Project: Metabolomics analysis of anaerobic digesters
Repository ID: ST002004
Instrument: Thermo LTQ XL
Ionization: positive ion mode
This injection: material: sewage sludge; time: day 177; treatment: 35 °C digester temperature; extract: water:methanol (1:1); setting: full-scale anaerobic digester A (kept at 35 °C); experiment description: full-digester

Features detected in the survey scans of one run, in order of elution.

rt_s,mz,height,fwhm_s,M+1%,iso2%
576,64.015,4.6e5,7,-,-
576,165.109,1.1e5,9,5,-
576,219.017,8.6e4,51,-,-
576,260.044,2.1e4,39,-,-
576,316.985,2.0e4,26,-,-
576,507.328,1.3e4,16,-,-
576,524.305,9.1e3,32,-,-
576,284.085,8.0e3,11,-,-
577,324.062,1.4e4,13,-,-
577,222.152,1.0e4,35,-,-
577,423.162,8.4e3,15,-,-
578,123.091,2.2e5,10,-,-
578,74.096,1.3e5,25,-,-
578,430.302,7.0e4,13,15,-
578,158.012,3.0e4,70,-,-
578,384.082,2.9e4,18,-,-
578,346.051,8.3e3,22,-,-
578,364.284,7.4e3,7,-,-
579,136.940,2.6e5,49,-,-
579,117.113,1.9e4,9,-,-
579,410.204,1.9e4,6,-,-
579,183.047,1.3e4,16,-,-
579,268.094,9.0e3,13,-,-
580,120.966,1.4e5,10,-,-
580,212.086,2.4e4,27,-,-
580,394.231,2.0e4,9,-,-
580,145.108,1.2e4,10,-,-
580,288.119,1.2e4,4,-,-
580,164.116,1.0e4,17,-,-
580,223.074,9.9e3,24,-,-
580,286.097,9.8e3,4,-,-
580,220.075,7.8e3,16,-,-
581,81.987,4.6e4,43,-,-
581,286.106,3.1e4,15,-,-
581,286.120,3.1e4,18,-,-
581,203.139,2.7e4,13,-,-
581,219.133,1.5e4,21,-,-
581,204.015,1.4e4,27,-,-
582,118.086,1.4e5,5,-,-
583,104.107,1.6e4,33,-,-
583,324.076,9.5e3,23,-,-
583,274.176,7.6e3,9,-,-
584,60.044,2.9e5,5,-,-
584,611.354,1.1e4,12,-,-
584,416.287,1.0e4,10,-,-
584,199.180,9.4e3,11,-,-
584,77.071,9.0e3,36,-,-
585,240.999,1.9e4,32,-,-
585,435.250,1.8e4,31,-,-
585,79.990,1.2e4,13,-,-
586,88.075,1.2e5,54,-,-
586,322.073,7.0e4,18,-,-
586,325.072,6.3e4,30,-,-
586,370.014,4.1e4,15,-,-
586,523.302,2.7e4,31,-,-
586,309.098,2.5e4,14,-,-
586,288.117,2.3e4,24,-,-
586,98.975,1.4e4,9,-,-
586,419.276,1.3e4,14,-,-
586,286.099,1.3e4,31,-,-
586,200.019,1.2e4,22,-,-
586,104.107,1.2e4,9,-,-
586,220.021,9.5e3,11,-,-
587,332.058,4.3e5,14,8,6
587,349.084,5.0e4,15,-,-
587,326.067,4.7e4,33,-,-
587,316.063,4.4e4,11,-,-
587,178.125,3.6e4,44,-,-
587,303.202,1.3e4,8,-,-
587,164.099,9.9e3,6,-,-
587,351.079,8.5e3,6,-,-
588,164.106,4.5e4,12,-,-
588,354.039,2.0e4,13,-,-
588,299.036,1.7e4,14,-,-
588,207.159,1.1e4,17,-,-
588,327.029,1.1e4,13,-,-
588,307.042,1.0e4,18,-,-
589,60.044,3.7e5,8,-,-
589,165.013,7.7e3,9,-,-
590,122.964,1.3e4,12,-,-
590,146.099,8.1e3,15,-,-
590,288.121,8.0e3,7,-,-
591,120.966,1.3e5,11,-,-
592,305.047,1.2e5,19,9,-
592,192.141,7.8e4,54,-,-
592,114.091,1.2e4,31,-,-
592,167.110,8.8e3,7,-,-
592,60.057,7.7e3,9,-,-
593,74.096,1.5e5,13,-,-
593,286.122,2.7e4,7,-,-
593,343.003,2.6e4,18,-,-
593,310.092,1.8e4,13,-,-
593,463.301,1.7e4,8,-,-
593,96.921,1.6e4,5,-,-
593,391.284,1.2e4,20,-,-
593,189.123,1.2e4,11,-,-
593,382.028,8.1e3,12,-,-
593,308.095,2.7e5,32,-,-
593,224.070,4.9e4,15,-,-
593,104.992,4.5e4,22,-,-
593,158.985,1.2e4,23,-,-
594,346.051,1.0e4,4,-,-
595,130.158,6.6e4,44,-,-
595,105.042,1.2e4,13,-,-
595,204.016,1.0e4,5,-,-
595,480.279,9.8e3,10,-,-
596,60.044,3.8e5,8,-,-
596,197.058,3.3e4,10,-,-
596,609.175,2.1e4,24,-,-
596,156.042,1.5e4,11,-,-
596,247.057,1.5e4,6,-,-
596,620.397,1.4e4,6,-,-
596,593.201,1.3e4,18,-,-
596,150.094,1.1e4,18,-,-
596,463.304,1.0e4,7,-,-
596,314.047,8.2e3,13,-,-
597,656.471,1.8e4,4,48,-
597,242.087,1.7e4,12,-,-
598,263.178,8.9e4,4,-,-
598,281.189,5.5e4,4,-,-
598,104.070,1.6e4,16,-,-
598,146.094,1.3e4,6,-,-
599,165.109,2.4e5,5,5,-
599,407.187,1.9e5,5,9,7
599,449.216,4.6e4,4,-,-
599,286.130,1.2e4,9,-,-
600,274.274,2.1e4,8,-,-
600,285.973,9.1e3,21,-,-
601,268.097,3.5e4,21,-,-
601,424.141,2.1e4,8,-,-
601,222.112,1.7e4,4,-,-
601,361.121,1.7e4,24,-,-
601,151.096,1.1e4,9,-,-
601,286.128,1.1e4,13,-,-
602,303.057,1.0e5,6,33,-
602,279.159,1.8e4,12,-,-
603,146.093,1.9e4,11,-,-
603,301.847,1.0e4,14,-,-
604,605.127,3.8e5,11,15,17
604,307.059,2.6e4,14,-,-
604,82.096,1.1e4,7,-,-
605,613.639,2.4e4,7,43,-
605,362.105,1.9e4,10,-,-
605,66.149,1.1e4,20,-,-
606,303.089,4.8e4,15,-,-
606,303.043,4.8e4,11,-,-
606,286.121,4.2e4,37,-,-
606,320.106,4.2e4,7,-,-
606,303.046,3.5e4,8,-,-
606,630.668,2.9e4,11,-,-
606,320.066,2.0e4,11,-,-
607,303.060,2.1e5,11,27,12
607,320.100,9.5e4,20,-,-
607,320.084,6.3e4,9,-,-
607,323.093,5.3e4,14,-,-
607,303.092,3.8e4,11,-,-
607,306.075,1.7e4,14,-,-
607,324.086,1.4e4,15,-,-
608,303.075,1.8e5,14,-,-
608,320.086,9.5e4,11,-,-
608,320.103,8.0e4,13,-,-
608,343.019,2.0e4,9,-,-
608,79.840,7.6e3,10,-,-
610,303.057,1.4e5,4,-,-
610,321.090,4.2e4,14,-,-
610,286.104,3.3e4,5,-,-
611,502.373,3.0e4,20,-,-
611,303.046,2.5e4,11,-,-
611,320.117,1.5e4,14,-,-
611,168.068,1.2e4,9,-,-
612,303.050,4.9e4,8,-,-
612,146.094,1.1e4,11,-,-
613,60.044,3.5e5,8,-,-
613,458.346,2.8e4,27,-,-
613,303.042,2.5e4,11,-,-
613,414.321,2.5e4,21,-,-
613,189.123,9.9e3,7,-,-
614,303.078,7.8e4,11,-,-
614,286.254,9.9e3,17,-,-
615,303.033,1.3e4,9,-,-
616,303.053,5.8e4,11,-,-
616,164.102,2.4e4,17,-,-
616,303.095,2.4e4,8,-,-
616,320.113,1.6e4,6,-,-
616,269.106,1.0e4,11,-,-
616,320.086,5.5e4,7,-,-
616,303.084,4.7e4,11,-,-
616,288.117,3.9e4,14,-,-
616,330.151,3.1e4,11,-,-
616,170.128,3.0e4,18,-,-
616,370.295,2.5e4,19,-,-
616,643.084,2.2e4,12,-,-
616,201.026,2.1e4,6,-,-
616,222.112,1.6e4,15,-,-
616,459.350,1.5e4,15,-,-
617,570.163,4.0e4,20,31,-
617,164.103,3.3e4,11,-,-
617,303.086,2.9e4,7,-,-
618,79.989,3.8e5,10,-,-
618,288.110,2.2e5,20,-,-
